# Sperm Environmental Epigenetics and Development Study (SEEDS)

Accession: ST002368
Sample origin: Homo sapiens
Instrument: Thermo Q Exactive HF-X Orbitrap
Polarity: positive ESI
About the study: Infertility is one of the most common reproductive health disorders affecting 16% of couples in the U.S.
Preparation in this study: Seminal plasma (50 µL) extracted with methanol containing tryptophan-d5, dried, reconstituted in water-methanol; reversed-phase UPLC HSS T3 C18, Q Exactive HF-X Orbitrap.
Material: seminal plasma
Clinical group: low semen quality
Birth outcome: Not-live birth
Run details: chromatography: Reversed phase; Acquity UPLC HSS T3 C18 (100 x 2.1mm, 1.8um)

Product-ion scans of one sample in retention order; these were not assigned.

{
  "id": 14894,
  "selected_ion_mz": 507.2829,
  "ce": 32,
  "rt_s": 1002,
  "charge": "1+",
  "peakList": {"148.9746": 10, "158.9958": 7, "166.9852": 27, "167.0336": 4, "170.9952": 6, "173.0111": 12, "174.9898": 11, "177.0068": 4, "181.0529": 6, "185.0127": 5, "187.0265": 6, "189.0055": 10, "190.9849": 8, "193.0003": 6, "195.0675": 7, "203.0213": 4, "205.0011": 8, "208.9953": 9, "223.0110": 11, "233.0337": 10, "237.1142": 8, "241.0201": 5, "247.0489": 7, "341.2000": 9, "341.3050": 24, "342.2063": 6, "359.2123": 7, "415.2351": 25, "433.2463": 100, "434.2424": 8, "489.2726": 23}
}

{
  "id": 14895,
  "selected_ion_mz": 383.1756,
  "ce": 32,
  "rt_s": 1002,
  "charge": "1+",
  "peakList": {"98.1008": 88, "137.9684": 88, "344.0889": 100}
}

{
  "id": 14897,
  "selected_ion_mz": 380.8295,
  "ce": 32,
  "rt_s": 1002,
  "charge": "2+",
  "peakList": {"95.3170": 71, "95.3307": 100}
}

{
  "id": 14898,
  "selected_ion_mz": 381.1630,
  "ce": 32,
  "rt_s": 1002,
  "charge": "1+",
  "peakList": {"175.8709": 100}
}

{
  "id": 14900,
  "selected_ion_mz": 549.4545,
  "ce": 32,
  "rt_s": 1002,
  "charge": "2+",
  "peakList": {"81.0700": 7, "85.1013": 6, "95.0857": 9, "97.1011": 5, "104.0395": 9, "109.1009": 6, "133.0345": 4, "207.0715": 17, "237.1700": 24, "237.6700": 4, "341.3047": 8, "343.2701": 5, "361.2778": 5, "364.2906": 8, "370.3003": 100, "370.8014": 38, "399.2951": 62, "400.2976": 13}
}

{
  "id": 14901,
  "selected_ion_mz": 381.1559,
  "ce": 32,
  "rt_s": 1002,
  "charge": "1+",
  "peakList": {"381.0692": 1, "381.2977": 100}
}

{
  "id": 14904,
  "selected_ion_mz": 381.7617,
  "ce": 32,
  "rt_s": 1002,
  "peakList": {"60.9275": 93, "84.0213": 100, "113.8823": 83, "158.1226": 98}
}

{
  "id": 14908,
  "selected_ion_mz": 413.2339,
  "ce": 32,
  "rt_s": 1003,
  "peakList": {"146.9740": 53, "164.9837": 8, "171.0058": 5, "189.0162": 6, "301.1412": 24, "335.1665": 18, "337.1824": 28, "339.1984": 57, "355.1942": 6, "357.2086": 100, "365.2149": 4, "371.2248": 14, "375.2164": 13, "381.2986": 4, "395.2238": 6}
}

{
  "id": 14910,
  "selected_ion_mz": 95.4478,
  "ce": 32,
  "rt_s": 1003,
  "peakList": {"55.0547": 34, "67.0543": 100}
}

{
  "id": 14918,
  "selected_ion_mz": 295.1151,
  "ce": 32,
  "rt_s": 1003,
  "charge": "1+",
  "peakList": {"72.9368": 82, "80.9480": 65, "83.0862": 43, "90.9771": 82, "95.0859": 31, "97.0666": 31, "109.1018": 45, "190.8739": 45, "208.8851": 100, "226.8920": 35, "236.8799": 72, "250.8925": 50, "252.9595": 37, "263.0891": 73, "264.9946": 54, "266.8279": 48, "281.1209": 79}
}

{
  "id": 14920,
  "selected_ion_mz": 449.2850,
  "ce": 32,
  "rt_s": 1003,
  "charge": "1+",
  "peakList": {"90.9767": 13, "164.9838": 8, "182.9509": 100, "341.3055": 13, "343.2014": 5, "361.2100": 7, "381.2975": 16, "417.2354": 8}
}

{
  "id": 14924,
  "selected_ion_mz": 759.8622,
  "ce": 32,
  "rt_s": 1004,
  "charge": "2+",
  "peakList": {"184.0735": 43, "291.8058": 5, "299.0621": 14, "300.0631": 6, "301.0599": 7, "303.8054": 6, "307.8008": 4, "331.8005": 4, "377.8758": 5, "397.9025": 6, "405.8752": 10, "435.9211": 11, "437.9154": 4, "439.9157": 34, "440.9148": 7, "453.9301": 9, "454.9292": 4, "505.0992": 4, "538.8644": 4, "584.8999": 9, "596.8952": 8, "597.8908": 6, "598.8906": 100, "599.8907": 35, "600.8909": 11, "612.8843": 7, "757.8683": 23, "759.8574": 11, "920.8378": 9, "921.8293": 5}
}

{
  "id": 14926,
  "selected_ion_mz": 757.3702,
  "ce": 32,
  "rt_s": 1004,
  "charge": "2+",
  "peakList": {"237.0816": 8, "291.8062": 9, "299.0630": 16, "302.8067": 14, "303.8037": 9, "360.2076": 8, "372.7114": 7, "374.7327": 13, "377.8760": 8, "397.9065": 7, "405.8695": 12, "416.2293": 10, "419.8546": 7, "435.9215": 16, "437.9196": 15, "439.9164": 38, "453.9257": 11, "538.8820": 8, "564.8566": 8, "568.8777": 7, "582.8911": 10, "584.9023": 15, "594.8962": 28, "596.8969": 43, "597.9047": 11, "598.8930": 100, "599.8871": 14, "610.9020": 8, "612.8916": 33, "613.9259": 7, "743.8790": 10, "755.8638": 19, "771.8726": 11, "914.8392": 19, "915.8331": 12, "916.8418": 32}
}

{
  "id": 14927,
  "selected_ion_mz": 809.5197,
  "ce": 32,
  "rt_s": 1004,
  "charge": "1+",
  "peakList": {"69.0446": 76, "86.0961": 43, "184.9504": 84, "626.5864": 100}
}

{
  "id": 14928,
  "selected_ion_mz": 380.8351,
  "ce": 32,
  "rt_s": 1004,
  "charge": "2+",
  "peakList": {"58.2745": 92, "72.9306": 100, "90.3283": 84, "111.6094": 89, "178.0519": 85, "183.4300": 83, "473.8731": 98}
}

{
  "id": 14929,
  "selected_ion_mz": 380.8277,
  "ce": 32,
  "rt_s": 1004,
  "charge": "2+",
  "peakList": {"66.9249": 89, "342.2921": 100, "677.2220": 97, "744.4799": 87}
}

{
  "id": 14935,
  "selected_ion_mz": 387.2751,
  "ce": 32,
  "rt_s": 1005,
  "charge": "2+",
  "peakList": {"57.0704": 76, "63.4430": 30, "67.0550": 32, "68.2864": 30, "69.0702": 41, "71.0854": 96, "80.9482": 83, "81.0698": 62, "82.9449": 62, "83.0854": 42, "85.1014": 45, "95.0856": 100, "109.1021": 52, "111.1178": 33, "115.6166": 32, "166.9848": 45, "208.9940": 43, "241.0208": 52, "257.8470": 35, "302.7751": 43, "341.3052": 77, "355.0747": 76, "415.2398": 50, "416.2395": 44, "433.2484": 99, "434.2407": 73}
}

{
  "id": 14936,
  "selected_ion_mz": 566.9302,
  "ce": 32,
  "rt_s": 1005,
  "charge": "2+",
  "peakList": {"80.9479": 11, "95.0857": 7, "97.1021": 6, "108.4070": 5, "213.9426": 17, "214.9401": 18, "215.9562": 39, "216.7368": 5, "216.9543": 79, "228.9413": 11, "241.9786": 6, "254.9689": 7, "269.9713": 11, "271.9828": 100, "272.9812": 70, "341.3056": 12, "360.9474": 6, "434.2529": 5}
}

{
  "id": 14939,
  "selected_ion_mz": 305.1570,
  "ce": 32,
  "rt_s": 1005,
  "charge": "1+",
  "peakList": {"51.9406": 4, "67.9350": 7, "84.9372": 2, "102.9472": 2, "201.8666": 8, "202.8733": 21, "203.8807": 6, "216.8896": 4, "217.8578": 2, "218.8682": 26, "219.8753": 9, "220.8838": 32, "221.8859": 4, "230.8687": 2, "234.9001": 6, "242.9036": 5, "272.9547": 2, "276.8531": 2, "277.8528": 3, "290.9628": 9, "305.1583": 100}
}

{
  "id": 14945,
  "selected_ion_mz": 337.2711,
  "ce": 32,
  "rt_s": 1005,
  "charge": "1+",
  "peakList": {"51.9402": 7, "67.9348": 9, "72.9355": 3, "80.9475": 10, "84.9371": 6, "95.0868": 5, "190.8723": 5, "200.8546": 5, "201.8655": 14, "202.8732": 51, "203.8771": 12, "208.8843": 8, "216.8878": 8, "218.8674": 74, "219.8710": 18, "220.8837": 47, "221.8825": 5, "230.8693": 7, "232.8853": 5, "234.8982": 7, "242.9050": 12, "248.8777": 6, "258.8614": 14, "272.9507": 7, "276.9500": 5, "290.9655": 38, "308.9020": 15, "308.9774": 43, "322.9204": 7, "335.1721": 7, "337.2760": 100}
}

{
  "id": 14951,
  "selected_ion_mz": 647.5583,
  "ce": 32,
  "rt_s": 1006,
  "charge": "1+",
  "peakList": {"71.9473": 3, "71.9552": 2, "80.9479": 2, "647.5679": 100}
}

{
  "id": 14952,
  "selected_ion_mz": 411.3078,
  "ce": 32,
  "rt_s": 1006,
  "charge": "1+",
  "peakList": {"54.1394": 6, "80.9482": 26, "379.2826": 11, "411.3120": 100}
}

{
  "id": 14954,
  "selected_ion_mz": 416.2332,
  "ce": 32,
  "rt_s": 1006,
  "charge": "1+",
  "peakList": {"80.9480": 36, "91.0545": 55, "104.0374": 14, "106.1205": 16, "149.9728": 29, "186.0103": 18, "190.0040": 24, "338.1646": 22, "342.1983": 56, "360.2050": 100, "368.2120": 18, "374.2149": 18, "378.2189": 35, "386.2273": 20}
}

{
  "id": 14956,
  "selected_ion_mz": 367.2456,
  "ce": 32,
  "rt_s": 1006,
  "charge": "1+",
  "peakList": {"69.0695": 44, "80.9481": 74, "81.0698": 62, "83.0855": 43, "97.1014": 55, "109.1017": 56, "135.1159": 41, "148.0573": 27, "178.9046": 31, "220.8693": 44, "293.2857": 46, "335.1866": 55, "338.9342": 100}
}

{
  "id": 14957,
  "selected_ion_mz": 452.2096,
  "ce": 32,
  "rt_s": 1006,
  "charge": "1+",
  "peakList": {"80.9483": 18, "167.9820": 11, "184.9491": 22, "185.0450": 11, "185.9492": 100}
}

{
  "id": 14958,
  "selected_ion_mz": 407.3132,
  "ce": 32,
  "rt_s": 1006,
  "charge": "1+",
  "peakList": {"80.9479": 2, "143.0611": 1, "282.7635": 1, "407.3139": 100}
}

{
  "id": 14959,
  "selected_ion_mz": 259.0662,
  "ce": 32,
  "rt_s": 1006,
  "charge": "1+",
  "peakList": {"80.9483": 7, "82.9452": 7, "167.0200": 13, "183.0148": 5, "185.0298": 31, "197.0286": 13, "201.0254": 8, "201.8670": 6, "215.0401": 99, "218.8694": 11, "219.8760": 10, "227.0485": 10, "231.0397": 5, "245.0507": 100}
}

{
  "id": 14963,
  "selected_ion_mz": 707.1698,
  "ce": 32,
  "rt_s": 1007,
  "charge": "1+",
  "peakList": {"72.9373": 13, "80.9478": 27, "184.0773": 16, "707.1677": 100}
}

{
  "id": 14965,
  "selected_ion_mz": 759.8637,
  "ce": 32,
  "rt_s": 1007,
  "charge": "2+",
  "peakList": {"149.0453": 13, "167.0561": 12, "184.0736": 33, "225.0432": 11, "239.0960": 10, "281.0521": 10, "291.8036": 10, "299.0620": 43, "300.0625": 25, "301.0614": 6, "302.7995": 8, "355.0710": 7, "356.0729": 7, "359.0289": 17, "360.0297": 13, "397.9074": 9, "405.8720": 10, "416.0376": 8, "429.0909": 7, "430.0904": 9, "435.9155": 11, "439.9149": 37, "440.9174": 7, "453.9286": 11, "504.1053": 10, "584.9008": 8, "596.8994": 19, "597.9047": 11, "598.8904": 100, "599.8903": 33, "600.8896": 9, "612.8877": 7, "613.9041": 6, "757.8665": 24, "759.8697": 9, "920.8362": 10}
}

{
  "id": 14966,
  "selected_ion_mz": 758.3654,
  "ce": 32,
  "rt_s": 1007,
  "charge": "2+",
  "peakList": {"149.0451": 24, "167.0558": 17, "184.0736": 26, "221.0847": 10, "225.0433": 18, "239.0952": 22, "281.0499": 23, "285.0088": 8, "291.8031": 6, "299.0615": 100, "300.0647": 17, "303.8066": 6, "344.9780": 13, "355.0672": 18, "359.0291": 37, "360.0297": 8, "405.8742": 8, "415.0378": 18, "429.0899": 25, "435.9237": 9, "437.9215": 7, "439.9144": 24, "453.9286": 9, "503.1048": 18, "504.1087": 8, "595.8978": 7, "596.8932": 26, "597.8911": 6, "598.8908": 60, "599.8951": 25, "612.8989": 12, "613.8985": 10, "755.8698": 8, "916.8439": 7, "917.8509": 12, "918.8297": 9}
}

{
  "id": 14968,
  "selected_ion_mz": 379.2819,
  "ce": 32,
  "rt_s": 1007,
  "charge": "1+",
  "peakList": {"57.0699": 6, "80.9481": 7, "165.9775": 4, "347.1664": 11, "379.2856": 100}
}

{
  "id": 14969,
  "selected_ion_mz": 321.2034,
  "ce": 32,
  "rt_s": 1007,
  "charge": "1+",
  "peakList": {"84.9383": 8, "127.9268": 4, "148.0911": 4, "160.9893": 5, "163.0065": 10, "175.0059": 7, "188.8767": 10, "202.8770": 6, "204.8737": 16, "206.8877": 18, "220.8687": 8, "221.8803": 6, "222.8822": 19, "288.9943": 6, "289.1756": 16, "306.9373": 22, "321.2054": 100}
}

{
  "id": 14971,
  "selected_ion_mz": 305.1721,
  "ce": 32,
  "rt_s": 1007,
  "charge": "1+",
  "peakList": {"51.9404": 11, "67.9351": 23, "84.9374": 6, "102.9483": 4, "201.8660": 24, "202.8734": 58, "203.8800": 18, "204.8811": 4, "216.8871": 8, "218.8682": 75, "219.8751": 25, "220.8839": 100, "221.8840": 9, "230.8685": 7, "232.8825": 6, "234.9002": 16, "242.9056": 10, "259.8389": 4, "276.8538": 7, "276.9459": 4, "277.8524": 9, "290.9631": 26}
}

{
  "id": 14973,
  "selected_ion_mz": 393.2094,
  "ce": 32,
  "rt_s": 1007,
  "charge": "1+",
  "peakList": {"65.9946": 2, "77.9205": 2, "80.9481": 5, "149.0595": 2, "159.0133": 2, "176.9866": 2, "215.9445": 2, "225.0955": 2, "329.1827": 5, "347.1938": 8, "365.1992": 2, "393.2076": 100}
}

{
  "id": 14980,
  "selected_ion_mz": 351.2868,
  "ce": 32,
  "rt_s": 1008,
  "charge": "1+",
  "peakList": {"51.9401": 7, "67.9351": 8, "80.9482": 18, "84.9371": 12, "102.9481": 7, "131.9518": 4, "139.0146": 10, "144.9947": 6, "184.8635": 6, "200.8588": 6, "201.8657": 11, "202.8738": 72, "203.8775": 17, "216.8900": 9, "218.8677": 75, "219.8708": 14, "220.8840": 69, "221.8848": 7, "230.8689": 12, "234.8985": 10, "242.9054": 5, "258.8626": 11, "272.9825": 6, "274.9787": 16, "286.9340": 9, "304.9418": 74, "305.9446": 11, "322.9560": 100, "323.9479": 12, "336.9696": 8, "340.9626": 9}
}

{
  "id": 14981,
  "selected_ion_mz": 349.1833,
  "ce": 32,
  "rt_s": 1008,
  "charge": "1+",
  "peakList": {"80.9476": 2, "139.0151": 3, "200.8791": 3, "216.8741": 2, "218.8894": 2, "272.9807": 9, "293.9389": 1, "302.9442": 3, "320.9560": 4, "349.1828": 100}
}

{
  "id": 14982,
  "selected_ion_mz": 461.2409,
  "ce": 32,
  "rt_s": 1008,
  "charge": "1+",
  "peakList": {"53.9992": 7, "80.9481": 25, "82.9448": 10, "134.9584": 20, "148.9742": 12, "150.9899": 28, "158.9944": 14, "166.9854": 51, "167.0371": 10, "173.0135": 11, "174.9911": 14, "187.0278": 13, "189.0047": 17, "194.9800": 100, "203.0249": 11, "205.0039": 10, "231.0171": 11, "233.0321": 18, "247.0456": 14, "341.3068": 69, "415.2363": 29}
}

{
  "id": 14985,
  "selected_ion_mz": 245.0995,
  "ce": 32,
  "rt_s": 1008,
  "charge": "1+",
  "peakList": {"57.0707": 3, "62.0606": 6, "84.9378": 7, "99.0812": 4, "102.9489": 5, "105.0339": 14, "151.9228": 13, "171.0153": 6, "178.9042": 7, "183.0154": 6, "184.9514": 10, "185.9423": 4, "198.9695": 31, "201.0252": 27, "202.8757": 13, "203.8814": 15, "213.0386": 4, "213.1110": 12, "215.0422": 6, "216.9803": 8, "217.8594": 7, "218.8678": 22, "220.8837": 20, "226.9648": 8, "231.0370": 25, "234.8989": 4, "245.0975": 100}
}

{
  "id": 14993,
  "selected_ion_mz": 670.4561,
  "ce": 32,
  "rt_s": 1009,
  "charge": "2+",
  "peakList": {"133.0883": 2, "167.5995": 2, "188.1019": 2, "283.2643": 2, "297.8497": 2, "369.7003": 2, "670.4512": 100, "994.1102": 2, "1317.9546": 9, "1318.8961": 5}
}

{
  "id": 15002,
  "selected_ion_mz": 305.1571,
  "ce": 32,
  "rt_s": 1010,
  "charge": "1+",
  "peakList": {"51.9404": 4, "67.9351": 7, "84.9376": 2, "102.9479": 1, "201.8649": 9, "202.8732": 20, "203.8799": 6, "216.8895": 3, "217.8599": 2, "218.8681": 24, "219.8753": 9, "220.8837": 32, "221.8877": 3, "230.8670": 2, "234.8993": 5, "242.9046": 4, "258.8429": 1, "272.9506": 2, "276.8526": 2, "277.8528": 2, "290.9645": 9, "305.1581": 100}
}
